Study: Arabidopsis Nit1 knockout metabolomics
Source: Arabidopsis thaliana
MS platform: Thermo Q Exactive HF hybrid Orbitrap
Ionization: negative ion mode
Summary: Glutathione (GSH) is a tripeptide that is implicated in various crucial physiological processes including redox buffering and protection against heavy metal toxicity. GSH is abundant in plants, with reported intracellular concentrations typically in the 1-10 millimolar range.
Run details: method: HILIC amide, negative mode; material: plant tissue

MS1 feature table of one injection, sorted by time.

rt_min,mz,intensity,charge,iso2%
5.56,267.072,3.4e5,-,-
5.56,72.992,2.6e5,-,-
5.57,236.005,3.2e6,1,-
5.57,133.013,3.0e6,-,-
5.57,365.124,8.2e5,1,-
5.57,147.065,7.3e5,-,-
5.57,372.115,6.3e5,1,-
5.57,237.040,5.4e5,1,-
5.57,195.010,3.8e5,-,-
5.57,242.015,3.6e5,-,-
5.57,387.166,3.0e5,-,-
5.57,287.077,2.8e5,-,-
5.57,461.167,2.6e5,1,-
5.57,405.177,2.7e6,1,3
5.57,129.018,2.3e6,-,-
5.57,315.109,7.0e5,1,-
5.57,338.088,4.8e5,-,-
5.57,325.114,3.9e5,-,-
5.57,352.140,3.0e5,-,-
5.57,387.130,3.0e5,1,-
5.58,378.104,5.2e5,-,-
5.58,338.147,3.1e5,-,-
5.59,175.024,6.4e5,1,-
5.60,146.965,5.8e5,-,-
5.61,356.084,4.2e6,1,3
5.61,339.093,2.1e6,1,-
5.61,561.158,1.3e6,1,5
5.61,275.152,1.3e6,1,-
5.61,293.088,8.9e5,1,-
5.61,435.056,6.3e5,-,-
5.61,115.002,6.0e5,-,-
5.61,545.171,5.2e5,1,-
5.61,347.026,4.2e5,1,-
5.62,132.867,7.0e5,-,-
5.62,192.033,6.4e5,-,-
5.62,534.139,4.9e5,-,-
5.62,535.146,3.9e5,-,-
5.63,329.065,1.2e6,1,30
5.63,299.090,6.9e5,1,38
5.63,326.109,6.1e5,1,-
